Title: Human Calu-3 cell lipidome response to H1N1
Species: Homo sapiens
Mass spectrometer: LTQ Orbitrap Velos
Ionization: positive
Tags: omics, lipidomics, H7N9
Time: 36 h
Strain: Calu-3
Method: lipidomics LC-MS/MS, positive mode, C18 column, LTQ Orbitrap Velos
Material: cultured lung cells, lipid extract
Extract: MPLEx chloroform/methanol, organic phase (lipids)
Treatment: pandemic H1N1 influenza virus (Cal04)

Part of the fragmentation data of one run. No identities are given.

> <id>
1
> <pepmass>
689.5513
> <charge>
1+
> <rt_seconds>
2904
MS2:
184.0874   100
671.5437   69
627.9513   51
405.2543   32
377.3327   25
387.6501   24
347.3293   23
351.2256   23
265.2458   19
453.3275   18
$$$$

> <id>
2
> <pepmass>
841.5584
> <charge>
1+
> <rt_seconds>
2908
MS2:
823.5992   100
767.4336   45
656.4969   27
184.0384   24
782.4078   22
824.6677   16
503.3548   13
765.6804   10
289.1156   9
761.8372   9
$$$$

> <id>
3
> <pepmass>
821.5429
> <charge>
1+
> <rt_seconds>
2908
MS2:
184.0703   100
185.0748   12
339.2842   9
340.2861   8
483.2489   5
723.5568   5
272.8133   4
445.5089   4
632.3912   4
182.9516   4
$$$$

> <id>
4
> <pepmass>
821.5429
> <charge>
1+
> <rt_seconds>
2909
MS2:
561.5782   100
803.7743   95
465.2876   77
464.1344   71
184.0344   66
761.5060   33
485.3590   33
435.3693   31
509.7470   31
816.3134   29
$$$$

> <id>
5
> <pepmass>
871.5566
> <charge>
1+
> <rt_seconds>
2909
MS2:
283.0152   100
184.0704   84
611.5360   39
589.5070   15
367.3158   12
385.2749   9
505.2349   9
407.2492   8
361.9820   8
828.8351   6
$$$$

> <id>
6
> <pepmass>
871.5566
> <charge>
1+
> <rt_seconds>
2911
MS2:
611.5950   100
505.3000   24
589.6088   15
283.1162   14
853.4777   10
487.4077   7
184.0372   6
369.3876   4
287.1712   4
686.6632   4
$$$$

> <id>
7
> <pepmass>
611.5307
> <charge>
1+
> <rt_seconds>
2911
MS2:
97.0999   100
111.1153   44
95.0842   31
356.0660   22
109.0997   19
355.0642   17
119.0837   11
93.0686   11
91.0529   11
133.0991   10
$$$$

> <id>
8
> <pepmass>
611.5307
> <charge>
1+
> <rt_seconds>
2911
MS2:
269.1730   100
307.1910   54
289.2471   22
343.3689   16
379.2851   16
135.0752   15
267.0601   14
287.1900   14
233.1960   14
171.1425   13
$$$$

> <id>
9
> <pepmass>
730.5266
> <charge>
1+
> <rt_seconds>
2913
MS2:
184.0302   100
512.2867   43
711.6469   21
670.4253   20
714.3213   19
655.6622   17
698.5725   12
712.5748   12
700.5836   12
551.3989   11
$$$$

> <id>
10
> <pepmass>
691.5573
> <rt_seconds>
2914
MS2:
184.0704   100
185.0740   28
186.0747   12
$$$$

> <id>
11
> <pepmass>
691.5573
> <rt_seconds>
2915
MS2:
184.0583   100
673.6348   73
185.0683   43
638.5225   39
683.6498   38
322.7956   26
647.5343   18
617.4377   17
481.3605   16
341.0237   15
$$$$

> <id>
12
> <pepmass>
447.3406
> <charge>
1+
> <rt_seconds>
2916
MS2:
289.0892   100
141.0622   39
307.2149   16
148.9226   8
99.1372   7
$$$$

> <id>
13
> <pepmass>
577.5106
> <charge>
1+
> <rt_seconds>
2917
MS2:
577.5101   100
95.0843   54
109.0997   38
97.0999   21
265.2486   20
123.1151   17
121.0994   14
135.1149   14
239.2332   12
111.1153   10
$$$$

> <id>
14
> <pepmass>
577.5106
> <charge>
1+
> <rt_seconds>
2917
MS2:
265.1954   100
239.1658   51
321.2169   48
247.2145   29
503.4940   29
221.2068   8
137.1231   8
151.1547   8
560.4685   7
521.5879   7
$$$$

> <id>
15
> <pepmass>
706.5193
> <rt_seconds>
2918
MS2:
183.9808   100
185.0887   23
186.0148   12
482.4468   9
688.5458   4
647.3711   3
451.2744   3
$$$$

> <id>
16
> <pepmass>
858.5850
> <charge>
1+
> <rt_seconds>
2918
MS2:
183.9732   100
840.6985   95
601.6744   44
799.6057   42
673.6426   40
258.0547   39
771.5605   35
841.6769   26
717.7754   23
651.5475   19
$$$$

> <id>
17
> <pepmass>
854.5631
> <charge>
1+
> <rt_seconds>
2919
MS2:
767.6157   100
227.2820   30
184.1024   29
795.7786   26
255.2532   23
837.7917   21
836.6597   21
602.0468   11
273.1784   8
734.4154   8
$$$$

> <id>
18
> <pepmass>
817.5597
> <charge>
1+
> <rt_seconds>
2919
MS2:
184.0702   100
185.0739   14
219.1707   10
186.0740   3
546.5523   2
239.8104   2
377.6855   2
806.2934   2
214.8858   2
458.3432   2
$$$$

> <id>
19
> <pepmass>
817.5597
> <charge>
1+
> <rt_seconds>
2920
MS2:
799.6851   100
184.0037   35
526.3432   27
533.4475   22
785.3540   22
698.4612   20
800.6407   17
627.2266   17
343.3163   14
681.4761   14
$$$$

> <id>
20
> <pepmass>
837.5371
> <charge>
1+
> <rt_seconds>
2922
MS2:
819.6869   100
652.6795   56
837.5283   51
778.6544   27
651.6338   26
752.9187   24
499.2637   23
481.0490   21
184.0911   16
820.4885   14
$$$$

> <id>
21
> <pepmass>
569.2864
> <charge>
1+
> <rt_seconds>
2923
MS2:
457.1624   100
401.1010   18
513.2244   15
$$$$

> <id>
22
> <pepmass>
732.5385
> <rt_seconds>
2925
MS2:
184.0112   100
610.4636   22
184.9513   19
325.2955   14
713.7290   13
609.6924   12
714.7097   12
222.1066   8
311.1915   8
476.3324   8
$$$$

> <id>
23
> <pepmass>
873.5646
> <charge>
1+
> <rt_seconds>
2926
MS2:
184.0702   100
264.2645   30
222.0104   20
283.0133   16
265.2693   15
613.5407   14
185.0736   13
142.8400   5
612.5472   4
261.0345   4
$$$$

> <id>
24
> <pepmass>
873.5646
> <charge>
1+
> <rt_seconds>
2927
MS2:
613.6691   100
688.6880   28
611.7795   17
612.6332   17
855.5789   16
856.6211   10
687.8975   9
531.6270   7
549.6835   7
846.6090   6
$$$$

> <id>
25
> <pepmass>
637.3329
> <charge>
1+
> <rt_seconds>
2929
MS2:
431.2010   100
375.1401   42
367.2187   11
581.2972   6
385.2433   4
417.1968   4
337.2170   4
311.1554   4
353.2318   4
281.1367   3
$$$$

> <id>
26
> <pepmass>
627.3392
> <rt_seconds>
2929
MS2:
95.0842   100
339.2836   65
121.0994   61
109.0996   56
93.0686   44
135.1150   41
265.2490   41
107.0840   36
119.0838   34
133.0992   31
$$$$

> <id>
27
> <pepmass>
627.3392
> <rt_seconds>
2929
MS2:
339.2705   100
345.3033   21
371.3736   14
313.2832   12
265.2540   12
271.1805   10
341.3447   9
289.1683   7
203.2103   6
239.1881   5
$$$$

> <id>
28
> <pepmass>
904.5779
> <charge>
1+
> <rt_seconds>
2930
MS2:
846.6180   100
286.9731   38
887.4274   32
886.7271   26
819.5021   19
742.6111   18
828.2502   9
649.8076   9
605.7000   9
774.6318   6
$$$$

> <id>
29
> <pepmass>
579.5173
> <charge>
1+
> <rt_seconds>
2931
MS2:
579.5168   100
95.0843   80
109.0997   51
97.0999   32
96.0876   26
123.1152   23
121.0995   20
266.2522   20
110.1030   19
135.1149   18
$$$$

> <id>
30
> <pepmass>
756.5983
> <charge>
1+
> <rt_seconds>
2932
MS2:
184.0705   100
185.0741   18
262.2490   15
186.0749   4
518.4849   4
124.9979   3
$$$$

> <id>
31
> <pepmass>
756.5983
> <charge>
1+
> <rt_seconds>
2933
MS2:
184.0379   100
681.6926   30
697.4012   27
738.7059   24
185.0007   22
335.1304   21
186.1087   20
675.2814   19
698.3499   18
661.2010   16
$$$$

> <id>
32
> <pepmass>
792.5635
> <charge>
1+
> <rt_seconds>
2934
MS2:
586.1099   100
609.5500   72
184.0504   59
774.5221   49
701.3450   44
748.9725   43
705.4736   26
584.9753   26
733.4968   22
664.6440   17
$$$$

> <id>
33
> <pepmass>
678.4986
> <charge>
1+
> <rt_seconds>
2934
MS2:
183.9822   100
660.6049   18
641.5746   13
221.0354   7
532.1384   6
506.4890   6
231.2068   6
643.3422   6
661.7200   5
535.2214   5
$$$$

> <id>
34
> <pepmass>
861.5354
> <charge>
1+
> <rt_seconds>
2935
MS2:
283.0146   100
284.0180   31
579.5162   23
285.0189   20
184.0705   12
578.5137   7
577.5096   6
601.4990   3
203.0499   2
265.0038   2
$$$$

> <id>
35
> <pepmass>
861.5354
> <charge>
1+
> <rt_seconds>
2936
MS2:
282.9586   100
284.0334   46
579.5905   45
601.5891   37
285.0586   32
843.4741   26
699.4725   21
578.5288   15
600.5847   13
599.5875   12
$$$$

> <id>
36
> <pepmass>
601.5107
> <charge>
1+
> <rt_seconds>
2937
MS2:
313.2692   100
601.5103   62
95.0843   55
109.0997   37
121.0995   32
93.0687   28
107.0841   24
135.1149   23
123.1152   22
97.0999   15
$$$$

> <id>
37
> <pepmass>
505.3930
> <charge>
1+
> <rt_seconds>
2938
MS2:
505.3942   100
490.5860   16
487.3955   13
281.0674   12
488.4889   11
283.1664   11
407.4968   9
461.1648   9
231.1457   9
393.2408   8
$$$$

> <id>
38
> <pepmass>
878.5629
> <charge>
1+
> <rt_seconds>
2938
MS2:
860.5535   100
819.8477   74
660.5345   72
861.2684   51
184.0654   46
794.6556   32
834.9778   30
842.7092   29
819.2205   28
818.5913   28
$$$$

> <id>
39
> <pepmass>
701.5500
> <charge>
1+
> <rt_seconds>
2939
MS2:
184.0863   100
684.6531   10
496.2267   6
683.6299   5
639.8074   5
408.3133   4
643.5931   4
449.2329   4
573.5358   3
628.4897   3
$$$$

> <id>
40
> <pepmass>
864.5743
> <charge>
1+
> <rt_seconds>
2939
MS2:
846.7406   100
763.6376   91
258.0582   72
607.5487   57
806.8967   42
240.1606   35
847.7887   31
442.3845   22
645.5327   21
496.3445   21
$$$$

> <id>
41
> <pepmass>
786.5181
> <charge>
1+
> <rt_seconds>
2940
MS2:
183.9873   100
601.4991   93
768.6476   38
727.4838   25
645.6403   9
688.6694   7
522.3828   5
743.5754   3
504.3129   3
547.3404   2
$$$$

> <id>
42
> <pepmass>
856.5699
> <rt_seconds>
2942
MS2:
184.0098   100
838.7555   20
476.5384   13
547.6985   9
600.4237   8
687.9014   8
849.4316   8
671.5405   7
634.7001   7
800.2913   7
$$$$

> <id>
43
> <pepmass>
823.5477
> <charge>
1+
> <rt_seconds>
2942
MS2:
184.0707   100
339.2845   42
120.9645   34
459.2422   29
365.3011   29
222.0103   23
485.2571   21
185.0742   14
605.3329   9
194.9972   7
$$$$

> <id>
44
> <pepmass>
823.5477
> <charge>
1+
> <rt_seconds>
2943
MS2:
459.2395   100
485.3017   73
605.4476   29
805.5449   17
732.6771   10
483.3574   10
339.1898   8
184.0309   8
572.3511   8
387.3238   8
$$$$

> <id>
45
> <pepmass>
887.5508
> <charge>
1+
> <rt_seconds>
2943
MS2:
184.0704   100
371.2903   19
627.5255   16
313.2692   13
185.0736   9
315.2615   9
95.0853   5
115.0199   5
282.3089   4
538.6509   4
$$$$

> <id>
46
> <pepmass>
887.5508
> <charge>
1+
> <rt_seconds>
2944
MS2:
627.5754   100
869.7607   10
371.3608   9
184.0714   4
313.2507   4
297.3027   3
851.6992   3
868.9995   2
555.4534   2
$$$$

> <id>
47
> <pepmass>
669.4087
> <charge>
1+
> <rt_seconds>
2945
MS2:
613.3197   100
669.4180   95
661.5486   23
633.2126   22
599.5698   19
329.2711   13
612.2618   13
589.5663   10
557.3992   10
652.3773   10
$$$$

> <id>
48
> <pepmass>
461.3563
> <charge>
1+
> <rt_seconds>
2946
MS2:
289.0857   100
303.0097   83
141.0615   66
307.2502   44
155.0719   43
85.0590   27
99.1122   26
321.1995   26
443.1857   9
149.0649   6
$$$$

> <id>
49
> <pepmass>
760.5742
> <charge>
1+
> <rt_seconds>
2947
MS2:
183.9808   100
575.5126   91
742.5703   17
619.5519   10
699.4780   5
522.3525   4
$$$$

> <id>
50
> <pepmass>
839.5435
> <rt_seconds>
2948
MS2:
821.4889   100
184.0724   84
501.3046   71
822.6414   40
640.5291   33
830.0286   31
572.6885   29
213.1297   28
475.3318   27
804.9091   27
$$$$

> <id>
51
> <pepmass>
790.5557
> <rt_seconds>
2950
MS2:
772.6100   100
184.0462   97
773.4938   25
731.5673   24
607.6962   13
534.3905   11
589.5292   10
550.2533   8
591.5391   8
692.4209   8
$$$$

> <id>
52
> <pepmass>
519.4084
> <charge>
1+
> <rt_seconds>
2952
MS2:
501.4122   100
413.7235   34
504.2931   25
281.1711   17
510.8301   16
502.2656   15
321.1304   12
357.1139   12
380.3196   11
463.2324   10
$$$$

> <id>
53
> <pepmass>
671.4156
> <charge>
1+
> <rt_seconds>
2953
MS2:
654.5554   100
612.6748   92
184.1267   81
548.5673   62
517.5945   57
653.4390   51
391.3736   50
640.5577   42
573.5383   38
383.3668   35
$$$$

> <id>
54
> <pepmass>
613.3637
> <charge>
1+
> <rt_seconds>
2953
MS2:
501.2385   100
500.2355   48
557.3000   23
445.1772   10
444.1741   8
556.2977   5
499.2336   5
613.3641   2
$$$$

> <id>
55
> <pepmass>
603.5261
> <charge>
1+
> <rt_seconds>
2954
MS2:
603.5253   100
95.0843   59
109.0997   43
265.2487   41
97.0999   30
121.0994   29
135.1148   28
123.1151   18
149.1302   17
247.2383   16
$$$$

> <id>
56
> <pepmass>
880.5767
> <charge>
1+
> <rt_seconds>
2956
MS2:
184.0705   100
286.9862   30
499.2154   4
185.0729   3
199.8488   3
303.0476   3
440.2843   3
260.2057   3
567.1420   3
144.0182   3
$$$$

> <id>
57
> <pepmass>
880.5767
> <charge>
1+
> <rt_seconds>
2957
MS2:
286.9792   100
822.5588   40
862.7380   25
695.5106   23
863.5704   22
674.5253   18
779.5521   17
697.6505   17
821.7396   16
184.0880   16
$$$$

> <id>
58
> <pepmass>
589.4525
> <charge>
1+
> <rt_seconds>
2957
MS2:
313.3031   100
327.3687   69
571.4660   29
233.2800   14
533.7140   11
175.1089   11
570.5547   10
501.6917   9
389.3177   8
138.9872   7
$$$$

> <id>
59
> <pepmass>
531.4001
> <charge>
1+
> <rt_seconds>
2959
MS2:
345.2175   100
273.1654   85
291.2281   83
513.5914   70
362.2142   21
515.2587   20
245.0726   13
441.2852   13
445.3258   11
273.9600   10
$$$$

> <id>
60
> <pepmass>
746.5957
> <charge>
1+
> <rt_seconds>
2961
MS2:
184.0103   100
478.3600   10
479.1617   7
729.5605   6
185.0898   4
730.3724   4
728.5687   3
702.9895   3
$$$$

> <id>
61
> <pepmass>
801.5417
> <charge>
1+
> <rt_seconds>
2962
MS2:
184.0243   100
783.6121   48
730.7506   25
741.6067   20
601.2637   20
537.4830   18
463.2905   17
742.7675   15
488.2589   12
759.2299   11
$$$$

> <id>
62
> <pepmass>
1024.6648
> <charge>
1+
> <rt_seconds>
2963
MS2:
1006.7198   100
520.5861   27
862.7191   13
538.5262   10
844.5446   8
1006.0725   6
682.6497   4
1007.7595   4
700.6091   4
822.0414   2
$$$$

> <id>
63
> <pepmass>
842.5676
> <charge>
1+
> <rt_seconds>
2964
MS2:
825.6252   100
561.6182   76
283.0940   42
783.4761   38
660.5511   35
785.4999   35
583.6805   32
826.5262   30
788.6664   25
598.5744   25
$$$$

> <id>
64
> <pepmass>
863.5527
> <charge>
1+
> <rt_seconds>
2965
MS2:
845.7423   100
538.7510   42
603.6295   21
519.4347   18
283.0205   16
521.9889   14
678.5721   11
537.4758   11
285.0450   10
577.7970   10
$$$$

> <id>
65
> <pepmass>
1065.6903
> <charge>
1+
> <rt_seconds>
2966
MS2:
903.4763   100
1047.5485   61
801.3950   18
902.5295   18
489.1119   15
800.5038   7
488.2025   6
383.2196   5
665.3575   5
1016.8783   4
$$$$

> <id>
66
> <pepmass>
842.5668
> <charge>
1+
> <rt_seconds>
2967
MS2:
824.7474   100
782.5046   34
825.6490   28
635.6312   23
755.2449   21
657.7628   20
538.6025   19
387.4369   19
521.4019   18
518.5964   15
$$$$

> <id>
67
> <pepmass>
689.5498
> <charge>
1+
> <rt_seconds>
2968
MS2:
671.6004   100
184.2083   56
680.1142   50
265.2188   40
669.1964   39
628.5543   33
406.5003   21
616.0043   20
629.9755   19
598.6050   15
$$$$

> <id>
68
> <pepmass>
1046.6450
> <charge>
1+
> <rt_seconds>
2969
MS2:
1046.6450   100
884.5953   65
885.5971   8
722.5435   4
527.1503   3
509.1402   2
347.0901   2
365.1003   2
$$$$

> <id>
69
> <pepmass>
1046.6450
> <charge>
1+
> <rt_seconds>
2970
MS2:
884.6903   100
885.7616   15
$$$$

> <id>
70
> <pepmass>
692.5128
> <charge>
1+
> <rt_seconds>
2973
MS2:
183.9854   100
569.5678   13
185.1370   10
635.4230   4
505.3760   4
351.3580   3
675.3807   2
$$$$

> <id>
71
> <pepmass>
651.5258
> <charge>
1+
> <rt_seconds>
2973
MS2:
651.5247   100
95.0844   71
91.0531   59
184.0705   54
131.0838   53
109.0998   45
93.0687   44
105.0685   41
119.0840   41
117.0682   38
$$$$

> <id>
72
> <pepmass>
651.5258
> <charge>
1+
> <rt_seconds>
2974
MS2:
341.2907   100
367.2770   24
211.1372   13
213.1987   11
157.1377   10
155.0464   10
339.3357   10
293.2422   10
145.0914   9
183.1328   9
$$$$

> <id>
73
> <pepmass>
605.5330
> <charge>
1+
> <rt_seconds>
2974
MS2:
605.5318   100
95.0843   40
109.0997   29
135.1148   25
121.0994   24
97.0999   23
266.2522   21
96.0875   17
265.2489   15
136.1181   13
$$$$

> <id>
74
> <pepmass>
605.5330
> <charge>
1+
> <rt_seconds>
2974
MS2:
266.2100   100
265.3028   78
267.2658   46
531.6398   32
323.4032   29
248.2003   29
322.3691   27
321.3049   21
513.4077   11
247.2357   10
$$$$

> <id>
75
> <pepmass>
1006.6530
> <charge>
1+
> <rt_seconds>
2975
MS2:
264.2650   100
282.2752   16
252.2653   15
265.2686   9
504.5068   4
97.0273   4
256.2602   3
127.0373   3
$$$$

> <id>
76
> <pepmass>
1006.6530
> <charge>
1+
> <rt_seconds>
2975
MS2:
520.5368   100
502.5141   61
264.2334   51
844.6384   50
682.5714   20
504.5338   8
490.4994   4
521.3546   3
256.2481   2
$$$$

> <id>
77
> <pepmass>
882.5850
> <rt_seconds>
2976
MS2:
864.7312   100
577.5293   57
865.5597   57
584.5911   31
184.0713   19
603.7379   19
683.6289   17
724.7007   14
863.8153   14
836.7748   13
$$$$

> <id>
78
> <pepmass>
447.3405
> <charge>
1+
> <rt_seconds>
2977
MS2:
289.1539   100
429.4556   86
141.1572   38
165.0446   9
148.9907   9
307.3037   7
430.4240   7
288.0381   6
417.7328   5
321.1914   5
$$$$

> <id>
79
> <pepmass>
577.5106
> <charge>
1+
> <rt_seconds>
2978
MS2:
577.5099   100
95.0843   50
109.0997   31
97.0999   24
121.0994   23
123.1151   20
135.1148   19
265.2486   14
111.1153   10
149.1301   9
$$$$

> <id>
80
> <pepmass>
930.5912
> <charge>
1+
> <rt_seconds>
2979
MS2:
912.8220   100
900.7073   80
286.8865   62
784.6096   58
411.2525   55
873.8163   53
663.1602   52
601.5367   51
872.0123   50
687.4402   48
$$$$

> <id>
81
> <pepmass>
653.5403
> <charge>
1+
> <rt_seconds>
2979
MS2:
653.5386   100
95.0843   100
121.0994   69
119.0839   61
109.0997   60
105.0685   58
91.0530   52
135.1148   50
93.0687   49
107.0841   38
$$$$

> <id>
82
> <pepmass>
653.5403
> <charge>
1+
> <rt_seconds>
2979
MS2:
371.3520   100
339.3360   73
265.2398   52
203.2038   33
255.2320   20
342.3577   20
201.1718   18
353.2812   18
635.5555   17
597.4901   17
$$$$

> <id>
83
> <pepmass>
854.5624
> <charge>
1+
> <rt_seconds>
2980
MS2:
184.0562   100
836.6670   36
222.0098   20
753.5183   19
837.4904   19
767.4965   13
588.2241   10
793.7960   10
815.8802   10
416.1791   9
$$$$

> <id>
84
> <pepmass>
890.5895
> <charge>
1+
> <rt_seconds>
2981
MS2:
691.4467   100
789.4353   67
872.5160   38
633.5569   21
854.7278   15
549.1991   13
258.0521   12
832.4343   11
859.4208   10
873.6671   9
$$$$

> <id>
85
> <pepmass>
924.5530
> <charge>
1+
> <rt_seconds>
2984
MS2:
906.6942   100
664.5452   63
520.5196   41
541.1868   39
907.3837   33
303.0422   30
786.7000   29
867.0066   26
665.5156   25
612.3912   25
$$$$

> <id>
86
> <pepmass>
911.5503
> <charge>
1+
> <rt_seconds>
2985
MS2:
341.2999   100
367.2579   85
651.5212   78
184.0702   69
911.5528   64
283.0145   64
311.2320   60
293.2220   41
269.2220   19
669.5372   15
$$$$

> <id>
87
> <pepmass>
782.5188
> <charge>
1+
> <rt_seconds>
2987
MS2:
184.0704   100
185.0740   15
102.0536   14
583.4983   7
186.0751   6
509.4641   4
124.9978   3
$$$$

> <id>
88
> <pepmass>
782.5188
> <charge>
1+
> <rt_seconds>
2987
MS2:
184.0982   100
583.6072   88
764.5143   50
723.6293   48
681.6093   34
185.0305   31
509.5239   30
491.7507   15
186.1318   12
663.5082   12
$$$$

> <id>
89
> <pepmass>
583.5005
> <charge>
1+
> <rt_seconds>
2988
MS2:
279.2644   100
583.4998   51
95.0844   43
121.0996   33
93.0687   26
135.1149   23
109.0998   23
107.0841   20
97.0636   19
91.0531   16
$$$$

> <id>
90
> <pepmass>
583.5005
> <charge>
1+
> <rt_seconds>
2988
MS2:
279.2232   100
565.5717   96
491.5422   58
509.5937   50
269.1777   26
285.3309   24
287.2580   15
213.1953   13
566.4044   13
539.5195   12
$$$$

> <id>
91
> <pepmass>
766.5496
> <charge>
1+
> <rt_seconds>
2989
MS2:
625.4645   100
749.5417   45
748.5269   43
183.9616   43
375.2686   24
577.5806   15
708.6599   12
707.5370   12
403.4144   11
668.7731   9
$$$$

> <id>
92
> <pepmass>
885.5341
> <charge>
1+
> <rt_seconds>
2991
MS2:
282.9550   100
625.5613   60
603.5569   39
643.5601   8
265.0323   3
621.3743   3
$$$$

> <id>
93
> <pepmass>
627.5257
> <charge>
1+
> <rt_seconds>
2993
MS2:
341.3001   100
627.5242   97
95.0843   86
339.2841   69
109.0997   57
121.0994   56
93.0687   49
107.0840   43
135.1147   40
97.0999   35
$$$$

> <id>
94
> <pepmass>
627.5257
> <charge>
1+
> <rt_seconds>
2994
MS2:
341.2847   100
339.2890   62
345.3147   7
271.2174   5
395.4338   5
343.2499   4
363.3877   3
342.3821   3
265.2151   3
571.6135   2
$$$$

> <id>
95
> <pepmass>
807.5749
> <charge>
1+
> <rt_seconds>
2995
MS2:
184.1529   100
789.6899   76
589.6166   68
748.6553   61
371.1494   54
590.4819   44
736.5455   37
706.7252   31
222.0756   28
561.2688   18
$$$$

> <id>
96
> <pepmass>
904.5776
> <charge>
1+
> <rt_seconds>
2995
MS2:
887.4531   100
872.5919   61
854.6194   61
824.3792   59
846.6030   53
868.4537   53
783.6115   47
829.5471   45
714.9661   44
661.5757   42
$$$$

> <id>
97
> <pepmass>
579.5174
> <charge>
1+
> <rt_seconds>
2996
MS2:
95.0844   100
579.5176   66
109.0998   65
97.1000   41
123.1153   29
96.0877   29
121.0996   27
135.1150   26
110.1031   22
111.1154   17
$$$$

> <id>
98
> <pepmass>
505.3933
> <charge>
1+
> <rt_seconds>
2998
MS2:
495.9978   100
341.3004   71
337.2083   66
487.5025   66
445.4496   59
351.2899   52
465.9690   48
469.3562   23
283.0594   18
252.0704   12
$$$$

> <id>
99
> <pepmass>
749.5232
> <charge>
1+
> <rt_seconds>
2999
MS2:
184.0942   100
577.6436   49
731.4763   34
691.5347   34
732.6582   31
185.0710   22
564.4399   21
364.2345   13
186.1144   10
733.4390   10
$$$$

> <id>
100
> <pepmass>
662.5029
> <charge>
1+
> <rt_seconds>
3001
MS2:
184.0476   100
639.2964   16
169.0471   16
644.6568   12
631.5217   11
219.2697   8
469.3656   8
361.2795   8
607.2862   8
450.2033   7
$$$$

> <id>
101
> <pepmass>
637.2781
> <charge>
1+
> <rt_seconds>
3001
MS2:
581.2833   100
450.2544   18
449.1917   11
526.2886   5
370.2606   2
525.3842   2
619.5154   2
393.1497   2
371.1989   2
$$$$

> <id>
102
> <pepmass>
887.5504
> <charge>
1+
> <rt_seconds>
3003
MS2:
283.0148   100
184.0706   49
284.0182   35
605.5317   23
285.0190   21
341.3003   17
627.5215   11
603.5129   9
343.2589   9
287.2325   9
$$$$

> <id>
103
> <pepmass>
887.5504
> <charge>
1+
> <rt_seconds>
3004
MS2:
627.5991   100
282.9747   27
605.5336   10
626.6669   8
283.9931   7
869.1755   7
869.8051   6
628.4519   5
603.5331   4
645.7214   4
$$$$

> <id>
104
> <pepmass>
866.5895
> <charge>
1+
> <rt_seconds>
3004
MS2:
848.8354   100
648.4487   60
765.6165   49
609.6554   43
667.4052   40
258.0316   37
807.6848   28
542.5801   21
848.0179   19
681.6262   18
$$$$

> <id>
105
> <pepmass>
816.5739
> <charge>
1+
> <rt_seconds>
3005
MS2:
183.9947   100
258.2848   48
798.6553   40
611.5492   30
800.1394   28
185.0227   26
590.3618   24
559.5947   20
772.6281   19
761.8433   18
$$$$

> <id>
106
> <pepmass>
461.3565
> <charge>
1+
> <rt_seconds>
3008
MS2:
289.1241   100
303.1523   100
155.1971   46
141.0844   44
99.1107   18
443.4958   16
307.2288   11
321.2417   10
148.9600   7
403.2601   4
$$$$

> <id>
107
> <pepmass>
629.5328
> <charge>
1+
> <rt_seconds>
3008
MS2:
629.5344   100
342.3036   84
95.0843   74
343.3062   45
341.3003   42
109.0998   38
91.0531   29
119.0840   25
105.0685   23
97.0999   23
$$$$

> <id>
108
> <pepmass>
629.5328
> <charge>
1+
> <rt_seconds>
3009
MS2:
342.3016   100
343.2778   66
341.3124   51
270.1756   5
271.2088   4
347.3108   3
269.2067   3
204.1345   3
203.1982   3
344.2147   2
$$$$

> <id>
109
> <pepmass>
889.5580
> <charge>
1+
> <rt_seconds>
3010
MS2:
629.6725   100
628.6580   25
627.6731   12
871.8059   8
343.4174   7
833.5829   5
853.5488   5
584.2751   4
844.8057   3
592.6071   3
$$$$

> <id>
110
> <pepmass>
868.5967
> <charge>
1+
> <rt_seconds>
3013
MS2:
850.5006   100
610.6158   89
692.5068   67
851.4661   57
726.8297   57
611.5853   53
500.1420   53
854.9375   45
811.7511   44
808.8066   36
$$$$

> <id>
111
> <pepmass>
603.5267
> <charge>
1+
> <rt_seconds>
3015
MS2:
603.5260   100
95.0844   58
109.0998   40
97.1000   21
123.1153   21
121.0996   20
135.1150   19
265.2489   13
111.1155   10
137.1307   10
$$$$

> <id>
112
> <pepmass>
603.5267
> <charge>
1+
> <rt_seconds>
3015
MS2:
265.2878   100
263.2751   95
319.2592   59
267.2803   49
321.2678   43
529.5731   35
247.1595   24
239.2156   20
347.2745   18
313.2946   18
$$$$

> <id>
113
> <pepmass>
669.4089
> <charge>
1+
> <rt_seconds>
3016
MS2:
489.4556   100
613.3777   95
250.2230   53
507.4029   41
264.1858   29
301.1587   24
506.6047   19
251.3175   19
491.5193   17
653.3948   15
$$$$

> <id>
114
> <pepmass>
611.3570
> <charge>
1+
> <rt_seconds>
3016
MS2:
499.2326   100
555.2939   23
443.1710   14
$$$$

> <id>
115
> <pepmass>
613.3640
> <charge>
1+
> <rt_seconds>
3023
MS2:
501.2389   100
500.2359   49
557.3002   18
445.1777   14
444.1743   11
499.2325   6
556.2978   4
$$$$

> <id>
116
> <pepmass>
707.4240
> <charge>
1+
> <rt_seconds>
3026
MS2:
184.0706   100
97.0748   38
185.0742   20
186.0746   10
$$$$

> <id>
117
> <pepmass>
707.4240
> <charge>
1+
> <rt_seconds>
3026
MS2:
184.0642   100
185.1017   28
689.7845   22
186.0694   15
690.6492   10
630.7540   9
671.5663   6
631.5665   6
647.3203   5
398.3348   5
$$$$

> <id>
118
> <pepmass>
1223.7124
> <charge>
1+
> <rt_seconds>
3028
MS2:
612.4362   100
613.4443   63
611.4720   40
500.2718   26
1020.8032   24
556.5048   18
557.4806   18
499.3157   16
501.4435   16
555.3035   15
$$$$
